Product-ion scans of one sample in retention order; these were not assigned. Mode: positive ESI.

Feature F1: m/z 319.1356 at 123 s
"M/Z","Relative"
"261.099","40"
"261.130","231"
"319.135","999"

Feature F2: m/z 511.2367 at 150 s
"M/Z","Relative"
"129.101","24"
"349.184","204"
"350.189","47"
"511.236","999"

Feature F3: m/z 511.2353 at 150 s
"M/Z","Relative"
"349.182","349"
"350.192","25"
"511.237","999"

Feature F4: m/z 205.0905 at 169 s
"M/Z","Relative"
"98.976","49"
"100.992","502"
"104.032","69"
"113.035","173"
"117.038","71"
"119.002","405"
"126.043","339"
"135.049","86"
"137.012","147"
"139.052","586"
"143.001","107"
"145.017","731"
"148.057","150"
"161.014","95"
"161.065","545"
"163.028","999"
"179.023","60"
"181.037","333"
"183.077","209"
"187.029","59"
"189.042","390"
"205.091","105"

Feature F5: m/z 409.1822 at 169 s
"M/Z","Relative"
"136.076","57"
"163.030","41"
"189.045","33"
"205.090","32"
"207.055","69"
"233.068","85"
"251.083","77"
"277.092","59"
"321.125","39"
"349.182","56"
"350.206","23"
"365.150","57"
"407.190","299"
"409.182","999"

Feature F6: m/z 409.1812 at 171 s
"M/Z","Relative"
"136.076","11"
"349.183","398"
"350.188","54"
"351.189","12"
"365.146","11"
"407.189","999"
"409.184","145"

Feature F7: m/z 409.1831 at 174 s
"M/Z","Relative"
"233.068","49"
"349.182","416"
"350.190","114"
"407.188","999"
"409.183","476"

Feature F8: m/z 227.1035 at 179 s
"M/Z","Relative"
"100.992","421"
"113.036","94"
"117.039","70"
"119.002","366"
"126.044","226"
"137.012","103"
"139.052","469"
"143.001","76"
"145.017","755"
"148.056","122"
"152.059","87"
"161.015","83"
"161.064","665"
"163.027","999"
"174.072","57"
"181.038","512"
"183.078","367"
"189.042","582"
"205.091","337"
"207.054","980"
"225.064","120"
"227.103","197"

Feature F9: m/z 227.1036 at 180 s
"M/Z","Relative"
"100.992","327"
"113.036","146"
"117.038","93"
"119.001","361"
"119.085","69"
"126.045","230"
"137.011","92"
"139.050","474"
"142.999","122"
"145.017","686"
"148.055","96"
"161.013","67"
"161.065","740"
"163.027","991"
"174.076","71"
"181.036","290"
"183.077","340"
"189.043","549"
"205.090","265"
"207.054","999"
"225.063","59"
"227.104","146"

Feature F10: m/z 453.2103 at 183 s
"M/Z","Relative"
"136.074","88"
"261.125","55"
"393.211","279"
"394.210","79"
"451.216","999"
"453.210","759"

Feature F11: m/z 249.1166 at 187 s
"M/Z","Relative"
"100.992","296"
"119.001","215"
"126.044","185"
"137.010","82"
"139.051","342"
"143.003","80"
"145.017","619"
"148.057","140"
"152.060","104"
"161.064","690"
"163.028","999"
"174.072","109"
"181.039","408"
"183.078","298"
"189.044","555"
"205.092","303"
"207.054","997"
"208.056","118"
"225.064","120"
"227.103","395"
"233.070","742"
"249.116","276"

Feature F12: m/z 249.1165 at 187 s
"M/Z","Relative"
"100.991","352"
"119.000","232"
"126.043","111"
"139.053","304"
"145.018","458"
"148.056","190"
"152.058","112"
"161.009","75"
"161.064","553"
"163.027","823"
"181.037","423"
"183.078","312"
"189.043","553"
"190.046","59"
"205.036","68"
"205.091","230"
"207.054","999"
"221.070","57"
"225.062","59"
"227.104","254"
"233.069","610"
"249.117","441"

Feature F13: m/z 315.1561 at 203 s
"M/Z","Relative"
"139.053","98"
"145.017","233"
"161.063","191"
"163.027","283"
"174.073","108"
"181.039","154"
"183.078","180"
"189.043","331"
"196.085","101"
"205.093","133"
"207.052","527"
"218.099","150"
"227.102","112"
"233.068","506"
"240.109","131"
"249.117","69"
"251.079","528"
"259.089","69"
"271.132","133"
"277.095","351"
"293.143","456"
"315.157","999"

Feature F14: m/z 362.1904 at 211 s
"M/Z","Relative"
"359.683","283"
"360.186","413"
"362.192","999"

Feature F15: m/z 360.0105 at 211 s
"M/Z","Relative"
"86.098","242"
"89.060","286"
"133.087","459"
"145.018","286"
"161.066","333"
"189.045","346"
"196.089","377"
"199.178","261"
"207.053","317"
"233.067","509"
"240.107","393"
"249.116","245"
"251.080","999"
"277.091","522"
"278.098","415"
"306.153","258"
"315.156","384"
"321.120","258"
"337.170","625"

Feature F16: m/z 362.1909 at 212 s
"M/Z","Relative"
"359.685","678"
"362.193","999"

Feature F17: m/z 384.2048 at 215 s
"M/Z","Relative"
"89.061","219"
"359.180","196"
"381.698","211"
"384.206","999"

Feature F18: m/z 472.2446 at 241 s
"M/Z","Relative"
"124.075","48"
"166.086","46"
"168.067","70"
"179.097","50"
"180.102","999"
"181.105","141"
"303.170","141"
"304.172","36"
"347.159","106"
"469.322","41"

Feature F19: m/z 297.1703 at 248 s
"M/Z","Relative"
"83.086","66"
"110.062","219"
"124.076","272"
"125.085","152"
"126.094","137"
"136.076","283"
"164.069","261"
"166.086","93"
"180.103","136"
"211.122","442"
"212.127","191"
"213.136","85"
"225.140","250"
"226.141","108"
"269.128","196"
"270.134","138"
"271.141","200"
"272.146","100"
"283.143","145"
"284.150","79"
"285.160","999"
"286.166","225"

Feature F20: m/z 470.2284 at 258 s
"M/Z","Relative"
"345.145","999"
"346.145","235"
"347.109","102"
"347.154","45"

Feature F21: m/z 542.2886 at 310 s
"M/Z","Relative"
"162.112","999"
"163.115","108"
"339.171","49"
"381.180","73"
"382.184","59"
"483.219","138"
"484.225","46"

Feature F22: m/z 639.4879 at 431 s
"M/Z","Relative"
"321.211","81"
"339.221","864"
"340.220","177"
"357.230","999"
"358.234","182"
"375.242","411"
"376.245","83"
"639.488","293"

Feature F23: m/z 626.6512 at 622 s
"M/Z","Relative"
"190.901","41"
"247.930","15"
"288.947","16"
"289.943","23"
"394.975","27"
"413.978","17"
"415.953","14"
"456.991","22"
"457.990","14"
"475.991","30"
"476.995","30"
"477.992","31"
"478.995","52"
"540.007","34"
"541.007","116"
"542.012","59"
"559.016","49"
"560.027","39"
"622.018","38"
"623.032","999"
"624.034","609"
"625.034","92"

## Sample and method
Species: Homo sapiens
Mass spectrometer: impact
Sample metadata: treatment: surgery (ileocolonic resection or colectomy); clinical group: Crohn's disease; material: feces
Title: SEED Grants - IBD Fecal
